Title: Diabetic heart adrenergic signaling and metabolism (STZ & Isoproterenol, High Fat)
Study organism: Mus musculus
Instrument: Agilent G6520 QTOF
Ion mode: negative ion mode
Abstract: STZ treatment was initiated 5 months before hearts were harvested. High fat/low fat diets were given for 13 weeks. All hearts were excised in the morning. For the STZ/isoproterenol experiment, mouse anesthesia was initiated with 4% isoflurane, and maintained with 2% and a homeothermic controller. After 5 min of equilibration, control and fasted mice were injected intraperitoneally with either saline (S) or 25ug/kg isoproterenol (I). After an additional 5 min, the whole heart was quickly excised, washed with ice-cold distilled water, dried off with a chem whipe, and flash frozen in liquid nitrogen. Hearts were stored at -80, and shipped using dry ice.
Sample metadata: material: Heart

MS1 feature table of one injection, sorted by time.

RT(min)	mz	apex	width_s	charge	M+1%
16.93	290.909	9.6e2	10	-	-
16.93	257.822	6.9e2	17	-	-
16.93	448.277	6.8e2	7	-	-
16.93	637.348	5.8e2	28	-	-
16.95	450.306	9.6e2	19	1	39
16.95	174.061	9.4e2	9	-	-
16.95	195.032	5.7e2	27	-	-
16.96	504.300	7.4e2	6	-	-
16.96	441.128	6.0e2	19	-	-
16.96	260.921	5.6e2	15	-	-
16.98	473.279	1.2e3	67	-	-
16.98	116.931	1.1e3	5	-	-
16.98	120.039	7.3e2	15	-	-
16.98	418.245	7.0e2	9	-	-
17.00	156.947	1.1e3	44	-	-
17.00	448.283	8.1e2	8	-	-
17.00	365.891	5.9e2	20	-	-
17.01	249.037	8.5e2	11	-	-
17.03	459.308	9.2e2	43	-	-
17.03	501.269	9.0e2	27	-	-
17.05	462.276	1.0e3	8	-	-
17.05	339.036	1.0e3	22	-	-
17.05	259.926	7.7e2	14	-	-
17.05	517.281	7.6e2	18	-	-
17.06	364.238	8.8e2	116	-	-
17.06	306.081	6.1e2	5	-	-
17.06	470.261	6.1e2	23	-	-
17.08	176.045	9.3e2	7	-	-
17.10	477.267	8.4e2	19	-	-
17.11	450.314	9.4e2	5	-	-
17.11	327.021	7.7e2	20	-	-
17.13	491.266	1.0e3	16	-	-
17.13	515.285	8.7e2	33	-	-
17.13	253.019	6.4e2	11	-	-
17.15	513.295	7.1e2	18	-	-
17.15	188.941	6.4e2	25	-	-
17.15	289.059	6.2e2	25	-	-
17.16	219.846	1.0e3	155	-	-
17.16	416.270	8.5e2	25	-	-
17.16	230.916	5.6e2	6	-	-
17.18	347.088	7.4e2	28	-	-
17.18	321.197	6.5e2	17	-	-
17.18	141.016	6.3e2	33	-	-
17.18	275.103	6.3e2	13	-	-
17.18	486.258	5.8e2	29	-	-
17.19	209.935	9.8e2	33	-	-
17.19	448.271	7.4e2	11	-	-
17.19	314.908	5.6e2	8	-	-
17.21	138.940	7.7e2	52	-	-
17.21	347.209	6.8e2	37	-	-
17.23	211.933	6.0e2	12	-	-
17.23	338.897	6.0e2	15	-	-
17.24	289.910	1.2e3	118	-	-
17.24	174.059	7.7e2	7	-	-
17.24	278.153	6.8e2	78	-	-
17.24	591.332	5.6e2	5	-	-
17.26	337.899	7.4e2	31	-	-
17.28	475.296	7.2e2	17	-	-
17.29	691.974	5.7e2	50	-	-
17.31	476.333	1.2e3	53	-	-
17.31	450.308	9.9e2	14	-	-
17.31	441.132	5.9e2	14	-	-
17.33	156.943	8.3e2	5	-	-
17.33	432.265	6.5e2	31	-	-
17.33	196.996	5.6e2	10	-	-
17.34	490.287	7.5e2	13	-	-
17.34	418.233	7.1e2	35	-	-
17.34	1010.004	6.8e2	52	-	-
17.36	464.270	6.6e2	11	-	-
17.36	1017.972	5.8e2	10	-	-
17.38	335.902	7.4e2	52	-	-
17.38	260.921	5.6e2	21	-	-
17.39	197.808	9.2e2	54	-	-
17.39	174.061	6.7e2	8	-	-
17.39	211.080	6.4e2	22	-	-
17.41	278.156	6.8e2	13	-	-
17.41	673.360	5.6e2	24	-	-
17.43	257.926	1.1e3	42	-	-
17.43	448.277	7.0e2	27	-	-
17.43	273.883	5.7e2	27	-	-
17.44	255.825	8.5e2	14	-	-
17.44	504.300	7.9e2	22	-	-
17.44	327.023	7.5e2	26	-	-
17.44	529.290	6.3e2	7	-	-
17.44	418.239	6.0e2	6	-	-
17.44	215.915	5.9e2	29	-	-
17.46	504.294	7.7e2	14	-	-
17.48	476.337	9.5e2	6	-	-
17.48	233.059	9.0e2	24	-	-
17.48	396.868	7.9e2	10	-	-
17.49	195.908	8.9e2	12	-	-
17.49	339.033	8.7e2	32	-	-
17.51	505.281	7.7e2	78	-	-
17.51	120.038	6.1e2	20	-	-
17.51	275.108	6.0e2	20	-	-
17.53	517.284	6.8e2	25	-	-
17.53	607.380	6.6e2	53	-	-
17.53	174.057	6.4e2	14	-	-
17.54	475.295	8.3e2	44	-	-
17.54	235.925	7.4e2	24	-	-
